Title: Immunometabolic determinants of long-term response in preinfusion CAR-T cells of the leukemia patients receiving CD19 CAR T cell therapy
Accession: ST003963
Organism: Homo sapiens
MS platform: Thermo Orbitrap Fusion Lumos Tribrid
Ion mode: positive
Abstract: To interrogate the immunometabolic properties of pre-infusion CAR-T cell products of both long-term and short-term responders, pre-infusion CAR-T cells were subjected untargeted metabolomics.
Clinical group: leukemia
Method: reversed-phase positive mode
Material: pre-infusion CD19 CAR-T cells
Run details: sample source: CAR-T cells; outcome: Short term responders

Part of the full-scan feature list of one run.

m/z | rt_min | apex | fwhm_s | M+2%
601.520 | 11.91 | 8.0e5 | 10 | -
752.559 | 11.91 | 7.6e5 | 10 | -
774.600 | 11.91 | 7.3e5 | 12 | 19
898.786 | 11.91 | 6.2e5 | 10 | -
707.542 | 11.91 | 5.9e5 | 10 | -
791.626 | 11.91 | 5.0e5 | 13 | -
750.543 | 11.91 | 4.1e5 | 10 | -
736.542 | 11.91 | 4.0e5 | 10 | -
800.672 | 11.91 | 3.6e5 | 11 | -
872.770 | 11.91 | 3.6e5 | 10 | -
625.519 | 11.91 | 3.3e5 | 7 | -
520.509 | 11.91 | 2.5e5 | 14 | -
910.806 | 11.91 | 2.0e5 | 13 | -
482.324 | 11.91 | 1.8e5 | 13 | -
772.622 | 11.92 | 7.0e5 | 13 | -
537.166 | 11.92 | 5.9e5 | 18 | -
496.340 | 11.92 | 5.1e5 | 14 | -
772.584 | 11.92 | 4.2e5 | 10 | -
830.749 | 11.92 | 3.6e5 | 10 | -
612.183 | 11.92 | 2.9e5 | 15 | -
793.556 | 11.92 | 2.7e5 | 9 | -
775.641 | 11.92 | 2.7e5 | 9 | -
938.837 | 11.92 | 2.7e5 | 16 | -
771.573 | 11.92 | 2.6e5 | 14 | -
619.530 | 11.92 | 2.2e5 | 14 | -
339.289 | 11.92 | 2.1e5 | 8 | -
912.820 | 11.92 | 2.0e5 | 8 | -
693.562 | 11.92 | 1.9e5 | 14 | -
536.166 | 11.93 | 1.0e6 | 20 | -
774.542 | 11.93 | 5.9e5 | 6 | -
551.504 | 11.93 | 3.8e5 | 11 | -
720.589 | 11.94 | 1.3e6 | 13 | 16
719.578 | 11.94 | 1.0e6 | 13 | -
612.628 | 11.94 | 6.8e5 | 7 | -
796.584 | 11.94 | 6.8e5 | 9 | 24
785.654 | 11.94 | 6.7e5 | 9 | -
792.590 | 11.94 | 5.9e5 | 9 | -
718.539 | 11.94 | 5.9e5 | 9 | 25
794.568 | 11.94 | 5.8e5 | 6 | -
744.591 | 11.94 | 5.8e5 | 9 | -
701.560 | 11.94 | 5.2e5 | 11 | -
860.615 | 11.94 | 4.3e5 | 9 | -
773.657 | 11.94 | 3.6e5 | 11 | -
602.523 | 11.94 | 3.3e5 | 11 | -
579.530 | 11.94 | 3.0e5 | 11 | -
528.309 | 11.94 | 2.9e5 | 6 | -
798.637 | 11.94 | 2.6e5 | 9 | -
371.163 | 11.94 | 2.6e5 | 4 | -
147.113 | 11.94 | 2.5e5 | 42 | -
842.663 | 11.94 | 2.5e5 | 7 | -
724.528 | 11.94 | 2.3e5 | 8 | -
655.566 | 11.94 | 2.1e5 | 5 | -
824.769 | 11.94 | 2.0e5 | 9 | -
818.566 | 11.94 | 2.0e5 | 6 | -
641.663 | 11.94 | 1.9e5 | 4 | -
599.504 | 11.94 | 1.8e5 | 11 | -
846.670 | 11.94 | 1.8e5 | 5 | -
743.578 | 11.94 | 1.7e5 | 10 | -
744.554 | 11.95 | 1.3e6 | 9 | -
768.589 | 11.95 | 1.3e6 | 10 | 13
605.550 | 11.95 | 1.2e6 | 6 | -
794.606 | 11.95 | 1.2e6 | 9 | 16
706.538 | 11.95 | 1.2e6 | 13 | -
766.575 | 11.95 | 1.1e6 | 10 | -
357.147 | 11.95 | 1.1e6 | 3 | -
768.552 | 11.95 | 1.1e6 | 9 | -
787.669 | 11.95 | 9.8e5 | 9 | -
801.684 | 11.95 | 9.1e5 | 5 | -
811.669 | 11.95 | 8.5e5 | 11 | -
746.569 | 11.95 | 8.4e5 | 11 | -
799.669 | 11.95 | 8.2e5 | 9 | -
730.538 | 11.95 | 7.1e5 | 13 | -
790.535 | 11.95 | 6.8e5 | 8 | -
722.555 | 11.95 | 6.7e5 | 6 | -
792.552 | 11.95 | 6.5e5 | 6 | -
759.638 | 11.95 | 5.7e5 | 9 | -
502.293 | 11.95 | 5.5e5 | 11 | -
832.764 | 11.95 | 5.5e5 | 9 | -
184.073 | 11.95 | 5.5e5 | 11 | -
748.528 | 11.95 | 5.4e5 | 11 | -
770.568 | 11.95 | 5.4e5 | 10 | -
755.540 | 11.95 | 5.3e5 | 8 | -
740.522 | 11.95 | 4.9e5 | 6 | -
522.356 | 11.95 | 4.6e5 | 13 | -
675.544 | 11.95 | 4.5e5 | 10 | -
613.640 | 11.95 | 4.0e5 | 6 | -
627.535 | 11.95 | 3.9e5 | 6 | -
878.700 | 11.95 | 3.7e5 | 12 | -
753.563 | 11.95 | 3.5e5 | 9 | -
809.636 | 11.95 | 3.1e5 | 6 | -
644.681 | 11.95 | 3.1e5 | 5 | -
748.583 | 11.95 | 3.0e5 | 10 | -
840.646 | 11.95 | 2.9e5 | 8 | -
682.562 | 11.95 | 2.8e5 | 8 | -
822.600 | 11.95 | 2.4e5 | 10 | -
773.589 | 11.95 | 2.2e5 | 11 | -
700.573 | 11.95 | 2.2e5 | 9 | -
859.530 | 11.95 | 2.2e5 | 5 | -
907.529 | 11.95 | 2.2e5 | 5 | -
731.607 | 11.95 | 2.1e5 | 9 | -
626.523 | 11.95 | 2.1e5 | 8 | -
526.292 | 11.95 | 2.0e5 | 11 | -
829.555 | 11.95 | 1.9e5 | 6 | -
762.506 | 11.95 | 1.7e5 | 10 | -
837.681 | 11.96 | 1.4e6 | 5 | 14
911.562 | 11.96 | 1.1e6 | 5 | 24
216.923 | 11.96 | 1.0e6 | 5 | -
243.942 | 11.96 | 9.8e5 | 5 | -
725.557 | 11.96 | 9.0e5 | 8 | -
856.583 | 11.96 | 8.0e5 | 8 | -
835.666 | 11.96 | 6.5e5 | 6 | -
771.514 | 11.96 | 6.4e5 | 6 | -
642.666 | 11.96 | 5.7e5 | 6 | -
772.521 | 11.96 | 5.3e5 | 6 | -
858.599 | 11.96 | 5.2e5 | 9 | -
933.543 | 11.96 | 5.1e5 | 5 | -
887.562 | 11.96 | 4.9e5 | 5 | -
538.164 | 11.96 | 4.6e5 | 13 | -
447.904 | 11.96 | 4.1e5 | 5 | -
684.203 | 11.96 | 3.7e5 | 18 | -
880.587 | 11.96 | 3.6e5 | 5 | -
524.275 | 11.96 | 3.5e5 | 6 | -
885.546 | 11.96 | 3.4e5 | 6 | -
379.917 | 11.96 | 3.3e5 | 5 | -
909.545 | 11.96 | 3.2e5 | 3 | -
855.571 | 11.96 | 3.2e5 | 7 | -
774.637 | 11.96 | 3.1e5 | 14 | -
729.647 | 11.96 | 3.0e5 | 7 | -
889.578 | 11.96 | 3.0e5 | 5 | -
158.154 | 11.96 | 2.8e5 | 5 | -
742.537 | 11.96 | 2.7e5 | 8 | -
425.135 | 11.96 | 2.6e5 | 3 | -
778.575 | 11.96 | 2.6e5 | 11 | -
882.601 | 11.96 | 2.4e5 | 11 | -
793.496 | 11.96 | 2.3e5 | 6 | -
530.324 | 11.96 | 2.2e5 | 6 | -
824.650 | 11.96 | 1.9e5 | 7 | -
879.587 | 11.96 | 1.9e5 | 5 | -
482.405 | 11.96 | 1.8e5 | 5 | -
178.123 | 11.96 | 9.7e5 | 3 | -
118.123 | 11.96 | 8.2e5 | 4 | -
194.118 | 11.96 | 7.5e5 | 4 | -
115.123 | 11.96 | 7.0e5 | 7 | -
132.138 | 11.96 | 4.5e5 | 6 | -
740.558 | 11.96 | 4.1e5 | 8 | -
906.606 | 11.96 | 4.1e5 | 5 | -
704.523 | 11.96 | 3.3e5 | 13 | -
895.715 | 11.96 | 3.2e5 | 6 | -
311.929 | 11.96 | 2.9e5 | 7 | -
812.518 | 11.96 | 2.7e5 | 6 | -
728.521 | 11.96 | 2.3e5 | 8 | -
515.891 | 11.96 | 2.3e5 | 4 | -
818.643 | 11.96 | 2.2e5 | 6 | -
918.542 | 11.96 | 1.7e5 | 4 | -
754.536 | 11.97 | 1.3e6 | 8 | -
294.939 | 11.97 | 1.2e6 | 4 | -
114.091 | 11.97 | 1.0e6 | 4 | -
186.222 | 11.97 | 9.6e5 | 3 | -
144.982 | 11.97 | 8.0e5 | 20 | -
796.524 | 11.97 | 5.7e5 | 5 | -
214.253 | 11.97 | 4.8e5 | 3 | -
611.185 | 11.97 | 4.4e5 | 16 | -
770.509 | 11.97 | 4.3e5 | 8 | -
897.729 | 11.97 | 4.3e5 | 5 | -
742.574 | 11.97 | 4.0e5 | 8 | -
218.211 | 11.97 | 3.7e5 | 5 | -
790.575 | 11.97 | 3.5e5 | 9 | -
218.920 | 11.97 | 3.3e5 | 5 | -
146.980 | 11.97 | 3.2e5 | 18 | -
138.091 | 11.97 | 3.2e5 | 9 | -
778.536 | 11.97 | 3.1e5 | 9 | -
142.159 | 11.97 | 3.0e5 | 4 | -
816.588 | 11.97 | 2.6e5 | 10 | -
802.536 | 11.97 | 2.5e5 | 8 | -
820.524 | 11.97 | 2.4e5 | 4 | -
136.112 | 11.97 | 2.3e5 | 3 | -
108.081 | 11.97 | 2.1e5 | 2 | -
493.122 | 11.97 | 2.0e5 | 3 | -
874.553 | 11.97 | 2.0e5 | 4 | -
153.102 | 11.97 | 2.0e5 | 3 | -
824.553 | 11.97 | 1.9e5 | 4 | -
242.926 | 11.98 | 1.2e6 | 3 | -
566.889 | 11.98 | 1.0e6 | 3 | -
702.864 | 11.98 | 7.2e5 | 4 | -
446.888 | 11.98 | 6.3e5 | 4 | -
634.876 | 11.98 | 6.1e5 | 3 | -
854.568 | 11.98 | 6.1e5 | 8 | -
798.540 | 11.98 | 5.9e5 | 6 | -
472.902 | 11.98 | 5.8e5 | 3 | -
420.885 | 11.98 | 5.8e5 | 3 | -
850.554 | 11.98 | 5.4e5 | 5 | 36
378.900 | 11.98 | 5.4e5 | 3 | -
488.873 | 11.98 | 4.7e5 | 3 | -
838.838 | 11.98 | 4.5e5 | 2 | -
828.552 | 11.98 | 4.2e5 | 8 | -
826.572 | 11.98 | 4.1e5 | 5 | -
848.540 | 11.98 | 3.8e5 | 5 | -
878.583 | 11.98 | 3.6e5 | 5 | -
352.898 | 11.98 | 3.4e5 | 4 | -
310.913 | 11.98 | 3.1e5 | 3 | -
152.071 | 11.98 | 3.0e5 | 6 | -
822.537 | 11.98 | 2.5e5 | 5 | -
876.567 | 11.98 | 2.5e5 | 5 | -
846.540 | 11.98 | 1.9e5 | 4 | -
833.650 | 11.98 | 1.7e5 | 4 | -
422.882 | 11.98 | 1.7e5 | 3 | -
540.890 | 11.99 | 9.3e5 | 3 | -
608.877 | 11.99 | 7.4e5 | 4 | -
556.861 | 11.99 | 3.8e5 | 3 | -
156.042 | 11.99 | 3.3e5 | 4 | -
624.849 | 11.99 | 2.9e5 | 2 | -
692.836 | 11.99 | 2.6e5 | 2 | -
689.560 | 11.99 | 2.0e5 | 9 | -
163.098 | 12.00 | 6.3e5 | 5 | -
692.559 | 12.00 | 3.8e5 | 14 | -
745.594 | 12.00 | 2.0e5 | 14 | -
306.895 | 12.01 | 4.3e5 | 4 | -
442.870 | 12.01 | 2.4e5 | 2 | -
288.922 | 12.02 | 5.8e5 | 3 | -
152.047 | 12.02 | 2.9e5 | 14 | -
272.944 | 12.02 | 1.8e5 | 2 | -
238.907 | 12.02 | 1.8e5 | 3 | -
128.019 | 12.03 | 8.4e5 | 4 | 18
512.468 | 12.03 | 8.0e5 | 3 | -
110.071 | 12.03 | 7.4e5 | 4 | -
113.071 | 12.03 | 5.6e5 | 6 | -
220.935 | 12.03 | 5.0e5 | 4 | -
486.452 | 12.03 | 3.3e5 | 4 | -
169.046 | 12.03 | 2.2e5 | 3 | -
594.377 | 12.03 | 2.0e5 | 5 | -
111.092 | 12.04 | 1.2e6 | 4 | -
115.964 | 12.04 | 1.1e6 | 2 | -
143.959 | 12.04 | 9.8e5 | 4 | -
110.009 | 12.04 | 9.5e5 | 4 | -
112.978 | 12.04 | 7.6e5 | 2 | -
257.939 | 12.04 | 6.9e5 | 3 | -
300.878 | 12.04 | 6.6e5 | 3 | -
291.890 | 12.04 | 5.9e5 | 4 | -
142.991 | 12.04 | 5.5e5 | 4 | -
291.928 | 12.04 | 4.6e5 | 4 | -
185.983 | 12.04 | 4.6e5 | 4 | -
259.936 | 12.04 | 4.3e5 | 3 | -
152.947 | 12.04 | 4.3e5 | 3 | -
369.925 | 12.04 | 4.2e5 | 2 | -
266.928 | 12.04 | 3.9e5 | 2 | -
293.885 | 12.04 | 3.9e5 | 4 | -
138.027 | 12.04 | 3.5e5 | 4 | -
350.893 | 12.04 | 3.5e5 | 3 | -
368.865 | 12.04 | 3.0e5 | 3 | -
421.848 | 12.04 | 3.0e5 | 3 | -
302.873 | 12.04 | 2.7e5 | 2 | -
334.913 | 12.04 | 2.7e5 | 4 | -
100.024 | 12.04 | 2.5e5 | 4 | -
298.966 | 12.04 | 2.5e5 | 2 | -
163.965 | 12.04 | 2.2e5 | 3 | -
316.939 | 12.04 | 1.9e5 | 2 | -
275.912 | 12.05 | 1.2e6 | 4 | -
111.522 | 12.05 | 8.8e5 | 4 | -
282.905 | 12.05 | 8.8e5 | 4 | -
154.005 | 12.05 | 7.3e5 | 4 | -
403.875 | 12.05 | 7.0e5 | 2 | -
207.018 | 12.05 | 6.9e5 | 5 | -
143.981 | 12.05 | 6.2e5 | 4 | -
113.017 | 12.05 | 5.8e5 | 4 | -
140.962 | 12.05 | 5.6e5 | 5 | -
181.988 | 12.05 | 5.2e5 | 4 | -
314.944 | 12.05 | 5.0e5 | 3 | -
165.991 | 12.05 | 4.9e5 | 5 | -
214.917 | 12.05 | 4.8e5 | 3 | -
100.011 | 12.05 | 4.6e5 | 5 | -
385.902 | 12.05 | 4.4e5 | 3 | -
116.972 | 12.05 | 4.1e5 | 4 | -
102.535 | 12.05 | 4.1e5 | 4 | -
161.969 | 12.05 | 4.0e5 | 4 | -
270.920 | 12.05 | 4.0e5 | 4 | -
271.917 | 12.05 | 3.9e5 | 6 | -
100.014 | 12.05 | 3.7e5 | 5 | -
140.986 | 12.05 | 3.6e5 | 4 | -
111.519 | 12.05 | 3.5e5 | 4 | -
129.979 | 12.05 | 3.4e5 | 4 | -
188.979 | 12.05 | 3.3e5 | 4 | -
112.520 | 12.05 | 3.2e5 | 5 | -
101.509 | 12.05 | 3.1e5 | 5 | -
405.871 | 12.05 | 3.1e5 | 2 | -
332.916 | 12.05 | 3.1e5 | 4 | -
257.977 | 12.05 | 3.0e5 | 3 | -
145.954 | 12.05 | 3.0e5 | 5 | -
232.928 | 12.05 | 2.6e5 | 2 | -
277.910 | 12.05 | 2.4e5 | 3 | -
387.897 | 12.05 | 2.3e5 | 2 | -
280.993 | 12.05 | 2.2e5 | 2 | -
138.980 | 12.05 | 2.2e5 | 4 | -
167.986 | 12.05 | 2.2e5 | 4 | -
158.986 | 12.05 | 2.1e5 | 8 | -
142.984 | 12.05 | 2.0e5 | 4 | -
171.006 | 12.05 | 2.0e5 | 5 | -
232.890 | 12.05 | 1.9e5 | 2 | -
144.957 | 12.05 | 1.8e5 | 4 | -
114.016 | 12.05 | 1.7e5 | 5 | -
113.964 | 12.06 | 9.1e5 | 4 | -
112.967 | 12.06 | 6.5e5 | 5 | -
156.991 | 12.06 | 5.8e5 | 6 | -
117.959 | 12.06 | 4.4e5 | 5 | -
354.932 | 12.06 | 3.5e5 | 7 | -
209.013 | 12.06 | 2.6e5 | 5 | -
399.769 | 12.06 | 2.6e5 | 4 | -
235.962 | 12.06 | 2.4e5 | 3 | -
413.786 | 12.06 | 2.2e5 | 3 | -
398.762 | 12.06 | 2.1e5 | 2 | -
124.964 | 12.06 | 1.9e5 | 4 | -
109.522 | 12.06 | 1.8e5 | 4 | -
223.989 | 12.07 | 1.1e6 | 11 | -
802.663 | 12.07 | 5.9e5 | 5 | -
830.685 | 12.07 | 2.7e5 | 5 | -
233.967 | 12.07 | 2.5e5 | 5 | -
149.953 | 12.07 | 1.8e5 | 5 | -
147.031 | 12.08 | 4.4e5 | 5 | -
173.030 | 12.08 | 3.3e5 | 7 | -
178.991 | 12.08 | 2.2e5 | 12 | -
124.087 | 12.09 | 7.7e5 | 2 | -
132.004 | 12.09 | 4.5e5 | 7 | -
110.020 | 12.09 | 2.9e5 | 33 | -
150.014 | 12.09 | 2.7e5 | 8 | -
165.983 | 12.10 | 7.5e5 | 18 | -
195.993 | 12.10 | 4.8e5 | 28 | -
145.035 | 12.10 | 4.5e5 | 11 | -
154.967 | 12.11 | 2.3e5 | 32 | -
131.118 | 12.14 | 5.4e5 | 109 | -
124.052 | 12.16 | 6.7e5 | 2 | -
115.964 | 12.16 | 4.4e5 | 5 | -
126.972 | 12.16 | 2.1e5 | 42 | -
158.003 | 12.18 | 1.3e6 | 18 | -
128.951 | 12.19 | 3.6e5 | 8 | -
102.034 | 12.21 | 3.5e5 | 8 | -
123.055 | 12.22 | 5.7e5 | 2 | -
115.964 | 12.23 | 2.6e5 | 15 | -
130.008 | 12.28 | 3.7e5 | 15 | -
123.055 | 12.29 | 6.5e5 | 4 | -
131.118 | 12.32 | 7.7e5 | 11 | -
124.087 | 12.32 | 3.8e5 | 6 | -
172.956 | 12.34 | 2.6e5 | 9 | -
127.087 | 12.36 | 3.0e5 | 2 | -
186.956 | 12.37 | 9.4e5 | 36 | -
125.986 | 12.38 | 8.6e5 | 3 | -
123.055 | 12.38 | 8.1e5 | 9 | -
113.107 | 12.38 | 3.7e5 | 6 | -
130.966 | 12.42 | 3.4e5 | 11 | -
125.986 | 12.45 | 7.7e5 | 26 | -
111.020 | 12.45 | 3.2e5 | 6 | -
154.990 | 12.46 | 1.0e6 | 43 | -
137.987 | 12.46 | 6.6e5 | 34 | -
111.984 | 12.46 | 2.4e5 | 33 | -
130.966 | 12.46 | 4.1e5 | 3 | -
127.087 | 12.46 | 3.2e5 | 6 | -
115.087 | 12.46 | 2.5e5 | 11 | -
124.087 | 12.51 | 4.5e5 | 3 | -
140.082 | 12.51 | 2.2e5 | 12 | -
190.993 | 12.51 | 1.8e5 | 21 | -
124.052 | 12.52 | 9.7e5 | 24 | -
115.086 | 12.52 | 2.9e5 | 4 | -
128.951 | 12.53 | 8.8e5 | 34 | -
199.988 | 12.53 | 4.3e5 | 30 | -
127.087 | 12.53 | 3.3e5 | 4 | -
182.985 | 12.54 | 8.6e5 | 50 | -
143.040 | 12.54 | 4.8e5 | 40 | -
130.008 | 12.54 | 3.6e5 | 30 | -
148.977 | 12.54 | 1.8e5 | 27 | -
169.977 | 12.55 | 9.6e5 | 35 | -
113.107 | 12.55 | 3.5e5 | 11 | -
162.998 | 12.57 | 2.4e5 | 19 | -
120.024 | 12.57 | 1.9e5 | 32 | -
156.966 | 12.58 | 2.8e5 | 31 | -
127.087 | 12.60 | 3.4e5 | 4 | -
115.086 | 12.61 | 3.0e5 | 4 | -
303.884 | 12.62 | 2.1e5 | 25 | -
236.939 | 12.62 | 2.0e5 | 27 | -
130.966 | 12.63 | 6.7e5 | 14 | -
171.993 | 12.63 | 5.2e5 | 26 | -
176.972 | 12.63 | 4.8e5 | 29 | -
114.971 | 12.64 | 2.1e5 | 31 | -
111.968 | 12.70 | 1.8e5 | 38 | -
113.107 | 12.72 | 4.0e5 | 11 | -
124.087 | 12.74 | 8.1e5 | 5 | -
140.082 | 12.74 | 5.2e5 | 15 | -
179.093 | 12.74 | 2.8e5 | 14 | -
131.974 | 12.76 | 1.8e5 | 32 | -
116.053 | 12.79 | 3.4e5 | 30 | -
131.081 | 12.80 | 3.5e5 | 17 | -
129.102 | 12.81 | 4.5e5 | 15 | -
121.084 | 12.81 | 1.8e5 | 93 | -
115.087 | 12.83 | 5.7e5 | 13 | -
116.053 | 12.83 | 3.6e5 | 2 | -
124.087 | 12.85 | 8.4e5 | 7 | -
255.178 | 12.86 | 2.6e5 | 135 | -
139.050 | 12.86 | 2.6e5 | 28 | -
116.071 | 12.86 | 2.4e5 | 134 | -
257.193 | 12.86 | 2.0e5 | 132 | -
129.102 | 12.87 | 6.1e5 | 9 | -
113.071 | 12.87 | 4.8e5 | 16 | -
116.053 | 12.87 | 4.3e5 | 56 | -
